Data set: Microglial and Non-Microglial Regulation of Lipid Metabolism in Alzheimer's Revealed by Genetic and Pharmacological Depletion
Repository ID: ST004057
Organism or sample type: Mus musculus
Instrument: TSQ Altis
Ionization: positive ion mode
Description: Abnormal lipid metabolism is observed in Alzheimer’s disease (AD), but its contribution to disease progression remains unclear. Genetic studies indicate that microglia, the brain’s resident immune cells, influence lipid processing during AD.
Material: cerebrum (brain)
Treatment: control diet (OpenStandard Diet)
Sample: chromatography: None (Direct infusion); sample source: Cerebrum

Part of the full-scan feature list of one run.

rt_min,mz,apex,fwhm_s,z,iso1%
5.48,873.5,1.9e5,10,-,-
5.48,978.2,1.9e5,5,-,-
5.48,954.4,1.8e5,34,-,-
5.49,838.4,5.3e5,8,-,-
5.49,651.3,5.2e5,5,-,-
5.49,711.4,3.2e5,49,-,-
5.49,652.0,2.9e5,5,-,-
5.49,939.2,2.0e5,39,-,-
5.49,904.2,2.0e5,12,-,-
5.49,954.8,2.0e5,35,-,-
5.49,882.3,1.9e5,5,-,-
5.49,952.1,1.7e5,6,-,-
5.50,964.8,2.5e5,22,1,91
5.50,703.3,2.4e5,7,-,-
5.50,936.6,2.1e5,26,-,-
5.50,992.5,1.7e5,286,-,-
5.50,983.3,1.7e5,15,-,-
5.53,637.6,2.5e5,14,-,-
5.53,906.7,2.1e5,45,-,-
5.53,950.5,2.1e5,14,-,-
5.53,936.2,2.1e5,6,-,-
5.53,923.6,1.9e5,34,-,-
5.53,945.2,1.8e5,4,-,-
5.53,981.2,1.8e5,17,-,-
5.53,644.1,1.7e5,6,-,-
5.54,715.5,9.6e5,4,-,-
5.54,748.2,3.7e5,7,-,-
5.54,957.8,2.3e5,18,-,-
5.54,612.6,2.0e5,6,-,-
5.54,986.3,1.9e5,24,1,46
5.54,977.8,1.9e5,18,-,-
5.56,705.2,2.4e5,4,-,-
5.56,916.5,2.3e5,14,-,-
5.56,984.1,2.1e5,6,1,94
5.56,972.6,1.9e5,27,-,-
5.56,638.4,1.7e5,14,-,-
5.57,641.5,4.6e5,14,1,36
5.57,713.5,4.4e5,14,-,-
5.57,640.5,2.8e5,8,-,-
5.57,957.3,2.2e5,296,-,-
5.57,619.1,2.1e5,17,-,-
5.57,987.8,2.0e5,34,-,-
5.57,934.7,2.0e5,60,-,-
5.58,823.7,6.7e5,6,-,-
5.58,635.6,4.3e5,8,-,-
5.58,636.5,3.2e5,11,-,-
5.58,635.1,2.9e5,9,-,-
5.58,999.5,2.1e5,39,-,-
5.58,960.6,2.0e5,12,-,-
5.58,958.8,1.9e5,22,-,-
5.60,689.7,5.7e5,5,-,-
5.60,869.9,4.7e5,20,-,-
5.60,645.5,4.3e5,47,-,-
5.60,931.8,3.2e5,15,-,-
5.60,931.0,2.5e5,7,-,-
5.60,667.4,2.2e5,7,-,-
5.60,947.7,2.1e5,32,-,-
5.60,948.3,1.7e5,15,-,-
5.61,747.6,4.5e5,6,-,-
5.61,612.4,2.1e5,63,-,-
5.61,997.5,2.1e5,20,-,-
5.61,989.8,2.1e5,64,-,-
5.61,927.9,2.0e5,12,1,90
5.61,825.9,1.9e5,10,-,-
5.62,750.3,4.9e5,21,-,-
5.62,893.9,4.8e5,7,1,86
5.62,828.0,3.1e5,6,-,-
5.62,900.6,3.1e5,20,-,-
5.62,610.7,2.7e5,14,-,-
5.62,713.9,2.5e5,16,-,-
5.62,918.6,2.4e5,31,-,-
5.62,600.9,2.4e5,9,-,-
5.62,889.9,2.3e5,14,-,-
5.62,906.4,2.1e5,5,-,-
5.62,988.5,2.0e5,293,-,-
5.62,961.1,1.9e5,19,-,-
5.62,991.2,1.8e5,8,-,-
5.62,860.0,1.8e5,4,-,-
5.64,748.5,4.4e5,15,-,-
5.64,650.4,4.1e5,3,-,-
5.64,955.7,3.7e5,6,1,63
5.64,640.9,2.3e5,5,-,-
5.64,920.8,2.2e5,29,-,-
5.64,943.6,2.1e5,7,-,-
5.64,917.6,2.1e5,12,-,-
5.64,925.5,1.9e5,9,-,-
5.64,951.0,1.9e5,10,-,-
5.65,927.6,2.2e5,29,-,-
5.65,880.5,1.9e5,12,-,-
5.66,990.3,2.8e5,10,-,-
5.66,728.8,2.4e5,26,-,-
5.66,623.8,2.3e5,3,-,-
5.68,887.9,5.8e5,5,-,-
5.68,613.4,3.8e5,308,-,-
5.68,872.7,2.5e5,23,-,-
5.68,633.0,2.5e5,8,-,-
5.68,973.0,2.2e5,4,-,-
5.68,968.8,2.1e5,30,-,-
5.68,950.8,1.9e5,14,-,-
5.68,958.4,1.9e5,25,-,-
5.68,924.2,1.9e5,14,-,-
5.68,979.5,1.8e5,40,-,-
5.68,664.9,1.7e5,10,-,-
5.69,860.4,2.8e5,29,-,-
5.69,960.1,1.9e5,10,-,-
5.69,663.0,1.8e5,14,-,-
5.70,856.0,2.5e5,15,-,-
5.70,956.3,2.0e5,22,-,-
5.70,989.5,2.0e5,15,-,-
5.70,690.7,1.7e5,9,-,-
5.72,667.0,2.2e5,27,-,-
5.72,984.6,2.1e5,12,-,-
5.72,920.6,2.1e5,7,-,-
5.72,931.2,1.9e5,6,-,-
5.72,612.8,1.9e5,5,-,-
5.72,951.4,1.7e5,8,-,-
5.73,717.6,5.0e5,38,-,-
5.73,903.7,4.2e5,16,-,-
5.73,902.9,2.3e5,14,-,-
5.73,932.9,2.0e5,12,-,-
5.73,649.9,2.0e5,6,-,-
5.73,965.4,1.7e5,5,-,-
5.74,913.5,4.5e5,8,-,-
5.74,993.9,2.5e5,12,-,-
5.74,898.2,2.5e5,13,-,-
5.74,877.7,2.4e5,325,-,-
5.74,995.5,2.4e5,19,-,-
5.76,908.9,3.7e5,10,-,-
5.76,748.1,3.6e5,10,-,-
5.76,907.5,3.4e5,14,-,-
5.76,908.1,3.0e5,3,-,-
5.76,641.7,2.4e5,15,-,-
5.76,985.8,2.2e5,49,-,-
5.76,978.5,2.0e5,8,-,-
5.77,952.5,2.2e5,13,-,-
5.77,875.8,2.1e5,17,-,-
5.77,967.0,1.9e5,10,-,-
5.77,973.3,1.9e5,10,-,-
5.78,909.8,3.8e5,10,1,71
5.78,912.5,3.0e5,22,-,-
5.78,825.9,2.8e5,11,1,58
5.78,881.7,2.5e5,4,-,-
5.78,887.5,2.2e5,9,-,-
5.78,654.8,1.9e5,6,-,-
5.80,677.5,6.3e5,7,-,-
5.80,828.9,3.2e5,6,-,-
5.80,858.9,2.6e5,6,-,-
5.80,862.0,2.6e5,11,-,-
5.80,936.6,2.5e5,30,-,-
5.80,880.8,2.2e5,6,-,-
5.80,922.6,1.9e5,39,-,-
5.80,665.7,1.8e5,18,-,-
5.81,972.1,1.9e5,6,-,-
5.81,947.5,1.8e5,14,-,-
5.82,698.2,3.7e5,4,-,-
5.82,877.2,3.0e5,6,-,-
5.82,748.9,2.6e5,6,-,-
5.82,624.6,2.1e5,12,-,-
5.82,920.2,1.9e5,26,-,-
5.84,674.3,7.5e5,17,-,-
5.84,600.4,7.0e5,6,-,-
5.84,647.1,1.9e5,10,-,-
5.84,995.2,1.8e5,7,-,-
5.85,708.1,2.6e5,6,-,-
5.85,911.4,2.2e5,14,-,-
5.85,707.1,2.1e5,13,-,-
5.85,704.1,1.8e5,7,-,-
5.86,860.7,5.8e5,5,-,-
5.86,885.6,3.6e5,36,-,-
5.86,745.3,2.9e5,12,-,-
5.86,933.7,2.2e5,34,-,-
5.86,959.3,2.1e5,26,-,-
5.86,882.2,2.0e5,40,-,-
5.86,625.0,1.9e5,4,-,-
5.86,624.1,1.8e5,13,-,-
5.88,717.8,2.9e5,6,1,72
5.88,614.5,2.2e5,26,-,-
5.88,977.1,2.2e5,25,-,-
5.88,609.6,1.9e5,38,-,-
5.89,945.7,4.2e5,25,-,-
5.89,944.7,3.8e5,19,-,-
5.89,678.1,2.7e5,11,-,-
5.89,892.9,2.4e5,10,-,-
5.89,943.0,2.4e5,5,-,-
5.89,635.0,2.1e5,8,-,-
5.89,666.5,1.8e5,21,-,-
5.89,664.4,1.8e5,69,-,-
5.91,715.3,5.0e5,7,-,-
5.91,974.1,2.0e5,28,-,-
5.91,908.6,1.9e5,8,-,-
5.91,667.4,1.9e5,25,-,-
5.91,967.5,1.8e5,6,-,-
5.91,626.1,1.8e5,9,-,-
5.92,950.5,2.4e5,13,-,-
5.92,934.4,1.9e5,35,-,-
5.93,870.2,2.6e5,17,-,-
5.93,933.2,2.0e5,13,-,-
5.93,980.6,1.9e5,11,-,-
5.93,918.3,1.7e5,10,-,-
5.93,644.8,1.7e5,12,-,-
5.95,672.8,3.3e5,13,-,-
5.95,916.1,2.6e5,7,-,-
5.95,899.2,2.4e5,5,-,-
5.95,637.3,2.2e5,24,-,-
5.95,640.4,1.9e5,10,-,-
5.95,901.2,1.8e5,7,-,-
5.95,960.5,1.8e5,14,-,-
5.96,731.6,5.6e5,35,-,-
5.96,699.5,2.9e5,22,-,-
5.96,924.9,2.0e5,14,1,86
5.96,951.7,1.8e5,15,-,-
5.96,989.4,1.8e5,16,-,-
5.96,608.9,1.7e5,17,-,-
5.96,948.6,1.7e5,16,-,-
5.97,890.0,2.0e5,10,-,-
5.99,941.8,4.2e5,55,-,-
5.99,941.0,4.0e5,10,-,-
5.99,863.4,2.8e5,22,-,-
5.99,729.8,2.6e5,16,-,-
6.00,871.8,6.3e5,5,-,-
6.00,872.6,5.7e5,6,-,-
6.00,778.1,4.5e5,6,-,-
6.00,711.3,2.7e5,7,-,-
6.00,861.7,2.2e5,12,-,-
6.00,995.7,2.0e5,10,-,-
6.00,978.9,1.8e5,22,-,-
6.01,940.5,3.0e5,12,-,-
6.01,731.9,2.9e5,3,-,-
6.01,641.2,2.3e5,6,-,-
6.01,968.8,2.1e5,18,-,-
6.01,923.3,2.0e5,6,-,-
6.03,656.8,1.8e5,10,-,-
6.04,924.4,3.1e5,15,-,-
6.04,930.1,2.2e5,18,-,-
6.04,942.9,2.2e5,10,-,-
6.04,958.3,2.1e5,10,-,-
6.04,908.0,1.9e5,15,-,-
6.04,906.3,1.8e5,12,-,-
6.05,962.7,4.6e5,2,-,-
6.05,647.4,3.3e5,18,-,-
6.05,961.6,3.0e5,17,-,-
6.05,938.6,2.2e5,16,-,-
6.05,878.3,2.1e5,13,-,-
6.05,655.1,2.0e5,18,1,68
6.05,936.1,1.8e5,5,-,-
6.07,613.5,3.9e5,19,-,-
6.07,982.9,2.2e5,34,-,-
6.07,884.3,2.1e5,6,-,-
6.07,992.4,1.9e5,39,-,-
6.08,625.5,6.0e5,6,-,-
6.08,624.6,3.7e5,8,-,-
6.08,946.6,3.6e5,19,1,87
6.08,624.0,2.7e5,12,-,-
6.08,970.0,2.3e5,27,-,-
6.08,987.8,1.9e5,22,1,97
6.08,975.6,1.8e5,49,-,-
6.09,966.0,3.8e5,10,-,-
6.09,830.0,2.7e5,5,-,-
6.09,676.5,2.6e5,19,-,-
6.09,676.9,2.3e5,25,-,-
6.09,967.3,2.1e5,10,1,91
6.09,954.8,2.0e5,19,-,-
6.09,903.2,1.8e5,21,-,-
6.09,719.9,1.8e5,6,-,-
6.11,778.8,4.7e5,11,-,-
6.11,690.3,3.1e5,9,-,-
6.11,999.0,2.6e5,13,-,-
6.11,885.3,2.6e5,11,-,-
6.11,685.1,2.3e5,6,-,-
6.11,946.9,2.1e5,7,-,-
6.12,654.5,4.3e5,12,-,-
6.12,677.8,2.4e5,11,-,-
6.12,981.3,1.9e5,25,-,-
6.12,640.1,1.9e5,27,-,-
6.12,985.1,1.8e5,14,-,-
6.12,686.2,1.8e5,7,-,-
6.12,978.1,1.8e5,22,-,-
6.13,674.3,5.8e5,27,-,-
6.13,828.9,4.8e5,16,-,-
6.13,893.3,2.4e5,6,-,-
6.13,663.0,2.3e5,10,-,-
6.13,920.5,2.1e5,19,-,-
6.15,899.7,4.0e5,40,-,-
6.15,611.4,3.8e5,16,-,-
6.15,894.0,3.1e5,18,-,-
6.15,881.3,2.1e5,11,-,-
6.15,913.1,2.0e5,6,-,-
6.16,855.7,1.1e6,6,-,-
6.16,710.5,4.2e5,11,-,-
6.16,972.9,2.2e5,26,-,-
6.16,911.6,2.1e5,6,-,-
6.16,980.2,1.9e5,8,-,-
6.17,635.8,4.7e5,4,-,-
6.17,635.0,3.8e5,6,-,-
6.17,862.6,2.6e5,42,-,-
6.17,617.9,2.5e5,6,-,-
6.17,728.2,2.3e5,19,-,-
6.17,996.4,2.0e5,26,-,-
6.17,671.8,1.9e5,6,-,-
6.17,923.9,1.7e5,17,-,-
6.19,941.6,3.0e5,25,-,-
6.19,964.6,2.8e5,30,-,-
6.19,964.1,2.7e5,10,-,-
6.19,622.4,2.4e5,14,-,-
6.19,604.7,2.0e5,4,-,-
6.19,920.0,1.9e5,7,-,-
6.19,960.8,1.9e5,14,1,78
6.19,935.1,1.7e5,12,-,-
6.20,870.1,2.6e5,5,-,-
6.20,968.7,2.6e5,16,-,-
6.20,621.1,2.1e5,7,-,-
6.21,723.9,5.5e5,5,-,-
6.21,973.8,3.4e5,21,1,85
6.21,613.2,2.8e5,6,-,-
6.21,721.2,2.4e5,6,-,-
6.21,895.6,2.3e5,11,-,-
6.21,909.7,2.3e5,30,-,-
6.21,951.2,2.0e5,34,-,-
6.21,655.9,1.7e5,9,-,-
6.23,823.7,7.4e5,3,-,-
6.23,953.5,2.6e5,11,-,-
6.23,986.4,2.4e5,12,-,-
6.23,948.3,2.2e5,17,-,-
6.23,908.6,2.1e5,21,-,-
6.23,649.7,2.1e5,9,-,-
6.23,969.0,2.0e5,19,-,-
6.23,979.1,1.7e5,10,-,-
6.24,651.1,4.6e5,5,-,-
6.24,956.7,2.3e5,18,-,-
6.24,618.9,2.2e5,19,-,-
6.24,614.4,2.1e5,11,-,-
6.24,931.3,2.0e5,13,-,-
6.24,979.9,1.9e5,26,-,-
6.24,978.6,1.9e5,12,-,-
6.24,928.3,1.7e5,5,-,-
6.25,958.7,4.3e5,3,-,-
6.25,687.2,4.0e5,14,-,-
6.25,656.5,3.8e5,20,-,-
6.25,957.8,2.7e5,18,-,-
6.25,970.9,2.4e5,26,-,-
6.25,941.0,2.3e5,11,-,-
6.25,653.1,2.0e5,6,-,-
6.25,608.7,1.9e5,6,-,-
6.25,962.7,1.8e5,10,-,-
6.27,826.3,3.4e5,16,-,-
6.27,924.7,2.0e5,31,-,-
6.28,971.9,3.2e5,14,1,79
6.28,943.7,2.7e5,28,-,-
6.28,871.1,2.6e5,6,-,-
6.28,922.7,2.5e5,26,1,76
6.28,925.7,2.2e5,18,-,-
6.29,897.7,3.2e5,46,-,-
6.29,863.7,3.0e5,32,-,-
6.29,881.7,2.9e5,52,-,-
6.29,937.3,2.2e5,18,-,-
6.29,879.0,2.1e5,6,-,-
6.29,910.8,2.0e5,21,-,-
6.29,612.0,2.0e5,8,-,-
6.29,981.5,1.9e5,10,-,-
6.29,732.9,1.7e5,9,-,-
6.29,846.0,1.7e5,5,-,-
6.31,827.8,3.4e5,6,-,-
6.31,913.0,3.3e5,5,-,-
6.31,714.1,2.3e5,16,-,-
6.31,637.5,2.3e5,7,-,-
6.31,938.1,2.2e5,6,-,-
6.31,936.6,1.7e5,10,-,-
6.32,870.6,6.3e5,11,-,-
6.32,609.2,3.3e5,24,-,-
6.32,950.7,2.6e5,16,-,-
6.32,643.1,2.0e5,8,-,-
6.32,899.1,2.0e5,7,-,-
6.33,699.4,4.6e5,4,-,-
6.33,876.9,2.6e5,15,-,-
6.33,705.0,2.3e5,17,-,-
6.33,991.8,2.3e5,18,-,-
6.33,700.8,2.3e5,10,-,-
6.33,962.4,1.8e5,8,-,-
6.35,717.3,3.0e5,5,-,-
6.35,917.8,2.5e5,59,-,-
6.35,930.1,2.3e5,18,-,-
6.35,985.4,2.2e5,33,-,-
6.35,963.2,1.9e5,22,-,-
6.36,639.3,2.4e5,27,-,-
6.36,953.1,1.7e5,28,-,-
6.36,978.8,1.7e5,15,-,-
6.36,922.2,1.7e5,16,-,-
6.37,608.4,4.1e5,4,-,-
6.37,658.8,2.3e5,14,-,-
6.37,690.6,2.1e5,35,-,-
6.37,652.1,1.8e5,6,-,-
6.37,610.2,1.7e5,9,-,-
6.39,708.1,2.3e5,3,-,-
6.39,726.4,2.1e5,7,-,-
6.39,937.8,2.1e5,16,-,-
6.40,710.6,3.9e5,14,-,-
6.40,626.5,2.4e5,39,-,-
6.40,626.1,2.4e5,15,-,-
6.40,925.6,2.3e5,22,-,-
6.40,973.6,2.0e5,4,-,-
